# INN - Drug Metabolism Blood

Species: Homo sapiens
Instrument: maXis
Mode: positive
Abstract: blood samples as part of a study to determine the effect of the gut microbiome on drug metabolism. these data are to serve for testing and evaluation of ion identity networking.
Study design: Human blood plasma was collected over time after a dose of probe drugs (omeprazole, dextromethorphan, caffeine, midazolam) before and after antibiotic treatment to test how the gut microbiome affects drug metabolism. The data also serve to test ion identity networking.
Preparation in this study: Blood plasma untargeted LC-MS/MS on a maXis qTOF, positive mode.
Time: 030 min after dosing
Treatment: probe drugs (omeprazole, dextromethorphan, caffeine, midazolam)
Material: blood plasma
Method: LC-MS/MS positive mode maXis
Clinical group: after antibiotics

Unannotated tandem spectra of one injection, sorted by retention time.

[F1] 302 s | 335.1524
strong (>30%): 225.043 279.088 281.099 335.153
medium (5-30%): 170.992 189.005 191.004 194.992 198.998 240.074

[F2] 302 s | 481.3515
strong (>30%): 479.375 481.351
medium (5-30%): 193.159 263.235 280.227 299.265 339.253 429.330 463.339 479.337

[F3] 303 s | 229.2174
strong (>30%): 83.085 85.100 87.047 89.059 103.075 111.080 139.111 149.127 159.136 167.142

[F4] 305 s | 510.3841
strong (>30%): 507.367 510.387
medium (5-30%): 125.096 161.132 203.183 339.255 393.345 457.368 475.373 493.391

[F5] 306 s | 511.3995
strong (>30%): 491.371 509.380
medium (5-30%): 153.091 319.299 345.241 349.311 473.359 493.393 508.363 509.316

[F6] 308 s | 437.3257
strong (>30%): 437.325
medium (5-30%): 93.068 239.167 247.173 250.985 372.333 375.327 396.218 435.303 435.357

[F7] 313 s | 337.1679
strong (>30%): 189.006 225.040 337.168
medium (5-30%): 170.997 174.991 185.011 199.029 203.023 239.058 335.151

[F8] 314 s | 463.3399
strong (>30%): 183.100 463.342
medium (5-30%): 184.105 209.118 211.132 239.163 247.168 303.230 431.357 461.327

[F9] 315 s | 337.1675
strong (>30%): 189.007 335.152 337.167
medium (5-30%): 165.021 170.994 185.014 199.027 225.044 227.036 239.063

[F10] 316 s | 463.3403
strong (>30%): 183.100 463.337
medium (5-30%): 209.115 239.165 295.221 303.230 304.232 401.342 431.348 461.335

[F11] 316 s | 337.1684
strong (>30%): 185.011 337.167
medium (5-30%): 167.017 189.005 199.000 225.045 229.037 239.062 241.073 335.151

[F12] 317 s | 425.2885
strong (>30%): 387.327 425.290
medium (5-30%): 235.208 289.260 303.223 334.291 388.328 403.749 405.335 406.346

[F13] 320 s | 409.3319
strong (>30%): 409.332
medium (5-30%): 141.091 305.110 332.730 349.275 374.322 393.338 407.307
weak (<5%): 236.204 407.275

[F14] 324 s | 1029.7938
strong (>30%): 561.412 562.416
medium (5-30%): 491.371 492.375 563.421
weak (<5%): 559.398 583.395

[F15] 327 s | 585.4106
strong (>30%): 361.234 585.411
medium (5-30%): 297.123 299.137 362.237 583.253 583.395

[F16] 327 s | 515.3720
strong (>30%): 235.129 513.354 515.370
medium (5-30%): 233.114 237.147 263.162 271.171
weak (<5%): 236.140 281.252 303.230

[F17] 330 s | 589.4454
strong (>30%): 587.425 589.445
medium (5-30%): 279.234 339.251 340.261 361.234 362.236 573.450 586.414 587.546

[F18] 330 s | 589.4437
strong (>30%): 589.443
medium (5-30%): 339.250 361.234 362.236 555.443 557.456 573.454 586.413 587.427 587.545

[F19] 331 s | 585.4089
strong (>30%): 361.232 362.238 585.411
medium (5-30%): 299.141 300.144 305.171 339.251 505.284 583.251 583.403

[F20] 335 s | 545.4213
strong (>30%): 543.403 545.416
medium (5-30%): 155.107 281.249 282.252 299.258 505.285 506.432 524.448 542.389

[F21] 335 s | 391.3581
strong (>30%): 391.357
medium (5-30%): 107.083 121.102 137.125 151.151 202.162 203.027 209.143 277.290 389.312

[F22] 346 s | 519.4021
strong (>30%): 239.163 519.402
medium (5-30%): 240.165 303.229 517.386
weak (<5%): 237.145 241.166 304.233 377.267 503.415

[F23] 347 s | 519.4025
strong (>30%): 239.162 519.403
medium (5-30%): 240.167 303.230 304.235 517.383
weak (<5%): 503.410 505.424

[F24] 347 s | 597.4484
strong (>30%): 279.233 435.349 559.470 577.484 595.439 597.450
medium (5-30%): 391.360 405.371 578.486 594.479

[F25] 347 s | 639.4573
strong (>30%): 639.456
medium (5-30%): 306.098 307.101 324.109 359.218 361.234 636.487 637.162 637.443 637.490

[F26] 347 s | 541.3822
strong (>30%): 261.146 541.385
medium (5-30%): 245.151 256.258 262.149 283.266 311.291 319.228 321.242 326.224

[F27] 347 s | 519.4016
strong (>30%): 239.163 519.402
medium (5-30%): 240.165 303.231 503.406 505.427 517.388
weak (<5%): 237.144 304.233 377.270

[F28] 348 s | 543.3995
strong (>30%): 543.400
medium (5-30%): 245.152 261.144 262.149 540.537 541.402 541.533
weak (<5%): 211.096 319.228 320.230

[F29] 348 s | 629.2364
strong (>30%): 331.103 332.107 343.099 629.232
medium (5-30%): 225.046 299.144 306.107 333.206 351.210 627.468

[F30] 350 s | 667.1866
strong (>30%): 631.168 632.164 649.170
medium (5-30%): 337.086 588.156 603.160 663.150 664.156 664.455 667.186

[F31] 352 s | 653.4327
strong (>30%): 371.172 391.199 392.203 393.203 651.413 653.424
medium (5-30%): 170.993 374.175 375.182 390.200

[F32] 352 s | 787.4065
strong (>30%): 184.070 393.299 617.468 619.492 620.504
medium (5-30%): 309.177 339.246 618.482 621.513 624.299

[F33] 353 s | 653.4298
strong (>30%): 391.200 393.194
medium (5-30%): 201.043 371.178 373.183 374.193 375.182 389.190 392.208 653.423

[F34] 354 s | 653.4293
strong (>30%): 391.202 392.199 393.195 653.426
medium (5-30%): 229.035 371.177 373.188 375.194 389.187 651.428

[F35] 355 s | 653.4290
strong (>30%): 391.199 392.203 653.423
medium (5-30%): 281.254 371.178 373.185 375.184 389.192 393.194 394.200

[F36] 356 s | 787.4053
strong (>30%): 619.493 620.495
medium (5-30%): 184.074 337.240 339.249 340.249 615.470 617.475 621.503
weak (<5%): 618.489

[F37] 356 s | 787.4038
strong (>30%): 619.491 620.496
medium (5-30%): 184.073 339.248 617.487 618.481 621.497
weak (<5%): 185.077 337.231 785.527

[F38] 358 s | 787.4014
strong (>30%): 619.489
medium (5-30%): 184.075 339.255 617.477 619.436 620.495
weak (<5%): 263.241 618.491

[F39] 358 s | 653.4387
strong (>30%): 391.199 393.191 653.436
medium (5-30%): 373.194 373.350 375.191 389.190 392.204 394.201 651.412

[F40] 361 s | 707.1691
strong (>30%): 707.170
medium (5-30%): 373.099
weak (<5%): 225.067 282.055 355.073 357.065 371.100 372.115 448.121 449.121

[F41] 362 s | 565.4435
strong (>30%): 565.445
medium (5-30%): 279.234 282.274 310.319 339.248 343.232 382.199 527.480 562.495 563.436

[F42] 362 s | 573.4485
strong (>30%): 559.464 573.449
medium (5-30%): 279.238 283.232 405.366 498.471 544.898 557.456 571.382 571.434

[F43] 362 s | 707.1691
strong (>30%): 707.168
weak (<5%): 209.031 266.996 355.069 356.068 357.074 371.111 372.102 431.085 619.482

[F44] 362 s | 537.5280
strong (>30%): 281.297 282.279 299.307
medium (5-30%): 283.283 300.302
weak (<5%): 299.244 310.312 312.896 495.295 500.386

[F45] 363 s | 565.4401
strong (>30%): 123.116 205.190 319.233 339.267 433.407 546.495 549.461 562.496 563.373 563.499

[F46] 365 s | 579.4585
strong (>30%): 541.459 559.480 579.461
medium (5-30%): 265.220 406.386 523.451 524.457 560.490 561.486 576.490

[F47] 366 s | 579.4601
strong (>30%): 541.459 559.474 561.478 579.458
medium (5-30%): 319.267 515.476 542.464 543.473 560.477 577.472

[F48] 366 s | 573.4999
strong (>30%): 301.219 559.482 571.431 573.505
medium (5-30%): 188.015 244.096 321.252 432.182 513.476 542.386

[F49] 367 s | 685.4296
strong (>30%): 685.435
medium (5-30%): 190.902 284.810 350.787 409.285 429.089 504.699 519.406 579.233 641.195

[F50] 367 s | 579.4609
strong (>30%): 559.473 561.494 576.471 579.459
medium (5-30%): 405.377 525.469 541.455 544.480 560.489 563.502

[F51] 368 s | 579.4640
strong (>30%): 579.460
medium (5-30%): 405.373 545.491 559.483 560.480 561.496 562.497 576.463 577.453 577.482

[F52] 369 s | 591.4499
strong (>30%): 337.238 589.434
medium (5-30%): 135.120 136.122 223.092 257.082 309.322 310.329 327.335 552.421

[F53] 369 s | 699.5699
strong (>30%): 699.573
medium (5-30%): 80.947 140.033 140.060 199.001 297.087 478.925 522.927 663.417 697.599

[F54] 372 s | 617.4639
strong (>30%): 319.222 337.232 339.253 341.205 476.000 540.010 558.012 615.470 615.586
medium (5-30%): 393.966

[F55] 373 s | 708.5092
strong (>30%): 439.211 495.274 551.333 607.394 663.456 664.460
medium (5-30%): 129.142 190.904 608.415 665.456

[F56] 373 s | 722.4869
strong (>30%): 685.437
medium (5-30%): 551.321 663.453 664.449 686.445
weak (<5%): 495.257 607.393 665.453 703.441

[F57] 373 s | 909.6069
strong (>30%): 247.169
medium (5-30%): 124.090 125.081 191.908 248.171 394.724 424.716 429.162 873.745 905.650

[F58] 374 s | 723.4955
strong (>30%): 685.435 686.438
medium (5-30%): 663.455 664.456 687.444
weak (<5%): 495.267

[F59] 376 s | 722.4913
strong (>30%): 685.435 686.435
medium (5-30%): 663.460 664.458
weak (<5%): 495.269 607.403 608.398

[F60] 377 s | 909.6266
strong (>30%): 247.168
medium (5-30%): 124.085 398.713 571.446 616.595 647.543 685.421 691.625 746.493 866.316

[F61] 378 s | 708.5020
strong (>30%): 495.267 607.387 663.450 664.459
medium (5-30%): 82.944 273.221 439.205 551.334 608.386 665.431

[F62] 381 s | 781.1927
strong (>30%): 781.187
medium (5-30%): 124.086 197.073 284.818 291.270 320.269 355.933 422.888 506.107 645.449

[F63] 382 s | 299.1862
strong (>30%): 299.184
medium (5-30%): 90.976 161.006 162.909 163.986 184.886 216.894 243.894 253.180 283.103

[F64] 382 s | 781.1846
strong (>30%): 781.187
medium (5-30%): 357.063 371.102 372.105
weak (<5%): 124.070 149.049 268.004 356.066 373.099 612.877

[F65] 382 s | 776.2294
strong (>30%): 223.069 225.036 299.061 315.186 355.069 356.067 357.066 371.104 445.112 446.122

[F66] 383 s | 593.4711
strong (>30%): 593.474
medium (5-30%): 121.067 195.931 309.323 310.306 339.251 386.739 391.227 590.420 591.340

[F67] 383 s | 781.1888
strong (>30%): 781.191
medium (5-30%): 355.069 371.102 373.106
weak (<5%): 117.142 282.051 287.120 357.072 372.103 447.129

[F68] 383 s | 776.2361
strong (>30%): 223.064 299.061 355.064 355.088 356.078 371.096 372.105 373.089 429.084 445.123

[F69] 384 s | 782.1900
strong (>30%): 782.188
medium (5-30%): 124.087 185.890 257.966 267.998 290.018 352.806 619.206 676.273 745.362

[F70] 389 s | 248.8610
strong (>30%): 124.087
medium (5-30%): 82.943 125.090 193.087 233.074 247.171
weak (<5%): 83.050 165.116 230.063 231.067

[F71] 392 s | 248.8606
strong (>30%): 124.087
medium (5-30%): 80.945 90.978 109.137 124.058 125.096 148.089 170.911 206.143
weak (<5%): 247.176

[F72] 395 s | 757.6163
strong (>30%): 757.616
medium (5-30%): 160.914 200.152 216.923 254.826 257.953 295.135 303.789 589.478 701.520

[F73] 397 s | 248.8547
strong (>30%): 124.087
medium (5-30%): 80.939 90.975 125.084 148.082 165.114 181.107 207.131 207.964 223.868

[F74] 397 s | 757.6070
strong (>30%): 757.611
medium (5-30%): 198.858 232.896 244.949 587.461 667.134 673.853 686.659 725.480 754.502

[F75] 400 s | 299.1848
strong (>30%): 299.183
medium (5-30%): 90.973 184.886 229.022 288.081
weak (<5%): 263.242

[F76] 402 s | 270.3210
strong (>30%): 214.175 254.246

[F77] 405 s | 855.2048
strong (>30%): 855.203
medium (5-30%): 208.895 242.847 299.064 355.903 357.069 371.098 372.095 392.801 398.807

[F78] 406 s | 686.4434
strong (>30%): 686.436
medium (5-30%): 190.902 198.862 216.930 226.936 258.957 368.972 621.935 664.049 665.030

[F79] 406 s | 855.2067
strong (>30%): 855.204
medium (5-30%): 355.068 357.072 371.102 373.095 402.728 429.090 448.133 636.582 731.693

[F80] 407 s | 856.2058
strong (>30%): 856.206
medium (5-30%): 158.014 188.916 358.062 371.100 372.094 373.103 389.415 431.087 589.869

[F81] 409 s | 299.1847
strong (>30%): 299.184
medium (5-30%): 80.951 143.967 184.886 220.869 226.096 239.166 253.176 255.139 265.257

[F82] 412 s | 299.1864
strong (>30%): 299.183
medium (5-30%): 96.917 113.060 150.107 184.890 186.889 284.170 297.238
weak (<5%): 190.901 253.180

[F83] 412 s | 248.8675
strong (>30%): 124.086
medium (5-30%): 80.951 82.943 125.089 126.131 203.912 206.141 222.922 247.165

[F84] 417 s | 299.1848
strong (>30%): 299.183
medium (5-30%): 82.944 184.892 256.262

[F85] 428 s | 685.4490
strong (>30%): 173.051 190.899 221.031 226.952 352.898 457.241 458.288 519.280 570.396 683.578

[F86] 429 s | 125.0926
strong (>30%): 83.059

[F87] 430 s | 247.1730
strong (>30%): 124.086
medium (5-30%): 80.947 125.092 148.087 206.137
weak (<5%): 181.974 189.114 212.884 240.873

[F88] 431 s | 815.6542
strong (>30%): 815.652
medium (5-30%): 80.949 208.918 308.820 352.916 397.019 475.742 530.681 650.688 653.778

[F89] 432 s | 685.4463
strong (>30%): 194.978 242.847 284.811 292.830 359.018 359.746 475.055 487.990 617.361 683.439

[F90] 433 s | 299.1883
strong (>30%): 90.976 184.890 254.177
medium (5-30%): 82.945 172.981 182.088 236.976 253.174 257.015 285.144

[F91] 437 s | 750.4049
strong (>30%): 709.378 710.384 711.380 712.384
medium (5-30%): 192.923 216.925 243.953 342.772 360.166 747.003

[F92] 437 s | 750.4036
strong (>30%): 709.381 711.383
medium (5-30%): 216.930 219.922 226.951 410.858 447.825 597.907 710.385 712.388

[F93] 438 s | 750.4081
strong (>30%): 709.381 710.391 711.380
medium (5-30%): 121.990 158.966 216.911 693.328 709.302 712.384 713.385

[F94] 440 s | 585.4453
strong (>30%): 82.949 162.900 216.920 286.891 333.845 414.828 414.907 416.882 449.947 583.563

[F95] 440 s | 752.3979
strong (>30%): 709.378 710.380 711.380
medium (5-30%): 220.936 226.952 489.144 693.353 695.345 696.360 712.385

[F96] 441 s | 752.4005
strong (>30%): 709.381 710.389 711.381
medium (5-30%): 158.963 175.110 219.095 653.317 693.347 695.355 712.383

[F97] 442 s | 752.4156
strong (>30%): 709.381 711.378
medium (5-30%): 242.847 693.336 693.366 694.351 695.338 710.390 712.383 713.388
